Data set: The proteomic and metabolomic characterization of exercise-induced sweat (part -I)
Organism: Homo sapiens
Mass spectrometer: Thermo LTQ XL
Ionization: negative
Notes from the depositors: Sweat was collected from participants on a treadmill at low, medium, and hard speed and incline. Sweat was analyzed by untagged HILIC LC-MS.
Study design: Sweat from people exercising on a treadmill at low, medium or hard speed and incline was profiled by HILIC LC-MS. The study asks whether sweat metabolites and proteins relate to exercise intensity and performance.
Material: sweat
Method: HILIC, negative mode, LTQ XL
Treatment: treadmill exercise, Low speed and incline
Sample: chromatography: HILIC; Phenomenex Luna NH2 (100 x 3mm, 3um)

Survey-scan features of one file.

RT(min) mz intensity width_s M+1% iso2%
17.97 128.960 3.9e4 8 - -
17.98 193.054 2.4e4 2 - -
18.00 100.961 4.2e4 13 - -
18.07 129.056 3.7e4 4 - -
18.09 128.960 3.1e4 7 - -
18.11 129.056 2.2e4 4 - -
18.14 257.070 3.9e4 23 - -
18.18 257.069 3.7e4 3 - -
18.21 193.054 2.2e4 2 - -
18.23 129.056 2.8e4 3 - -
18.23 128.960 3.6e4 6 - -
18.31 257.071 4.1e4 15 - -
18.33 121.030 2.6e4 1 - -
18.36 129.056 4.5e4 7 - -
18.44 186.809 4.0e4 2 - -
18.46 193.053 2.4e4 3 - -
18.53 129.056 2.7e4 6 - -
18.56 128.960 3.9e4 22 - -
18.56 257.070 4.9e4 15 - -
18.65 100.961 4.2e4 65 - -
18.65 193.054 1.9e4 2 - -
18.67 166.015 2.6e4 2 - -
18.73 257.073 3.1e4 2 - -
18.79 257.071 4.3e4 9 - -
18.83 186.819 2.8e4 2 - -
18.83 129.056 2.7e4 7 - -
18.91 257.070 3.4e4 6 - -
18.94 129.056 2.7e4 3 - -
19.01 129.056 3.0e4 2 - -
19.03 186.814 2.7e4 3 - -
19.04 121.030 2.1e4 2 - -
19.11 129.056 3.1e4 2 - -
19.11 128.960 4.2e4 12 - -
19.12 257.071 4.4e4 14 - -
19.29 186.816 2.7e4 2 - -
19.35 186.809 3.3e4 4 - -
19.42 186.825 2.7e4 1 - -
19.46 128.960 4.6e4 5 - -
19.50 186.819 2.3e4 1 - -
19.52 257.070 4.7e4 25 - -
19.55 186.797 3.5e4 2 - -
19.59 186.802 2.8e4 2 - -
19.63 186.796 2.4e4 2 - -
19.64 129.056 2.1e4 3 - -
19.64 121.030 2.4e4 2 - -
19.68 186.807 2.5e4 3 - -
19.76 128.960 4.1e4 28 - -
19.79 186.793 2.6e4 2 - -
19.80 193.055 2.9e4 2 - -
19.91 129.056 3.5e4 6 - -
19.93 257.070 4.3e4 14 - -
20.02 186.825 2.5e4 2 - -
20.05 186.810 3.1e4 2 - -
20.05 129.056 2.7e4 2 - -
20.09 129.056 2.6e4 4 - -
20.09 186.784 2.2e4 1 - -
20.11 186.810 2.6e4 2 - -
20.14 100.961 4.1e4 33 - -
20.20 129.056 2.3e4 6 - -
20.21 186.812 2.7e4 2 - -
20.28 100.961 3.3e4 3 - -
20.30 193.054 2.4e4 4 - -
20.39 129.057 3.0e4 2 - -
20.43 186.813 3.3e4 2 - -
20.44 257.070 5.3e4 6 - -
20.46 129.056 2.6e4 2 - -
20.50 186.804 2.6e4 2 - -
20.55 129.056 2.6e4 2 - -
20.63 129.056 2.5e4 1 - -
20.68 186.802 3.3e4 2 - -
20.72 186.802 2.5e4 2 - -
20.75 186.811 3.2e4 2 - -
20.75 186.792 2.7e4 4 - -
20.75 100.961 4.1e4 27 - -
20.80 129.057 2.4e4 2 - -
20.85 257.070 4.1e4 7 - -
20.85 193.054 2.2e4 2 - -
20.86 129.056 2.5e4 4 - -
20.91 193.053 3.0e4 1 - -
20.94 186.811 3.6e4 2 - -
20.99 193.054 2.3e4 1 - -
21.00 129.056 2.8e4 2 - -
21.01 121.030 2.0e4 1 - -
21.04 100.961 4.1e4 13 - -
21.07 129.057 2.3e4 2 - -
21.07 186.821 2.2e4 2 - -
21.13 193.055 2.1e4 2 - -
21.19 186.816 2.5e4 1 - -
21.22 128.960 4.0e4 4 - -
21.23 193.054 2.1e4 1 - -
21.29 186.784 2.9e4 1 - -
21.32 129.056 2.5e4 2 - -
21.36 121.030 2.0e4 2 - -
21.46 186.798 2.9e4 2 - -
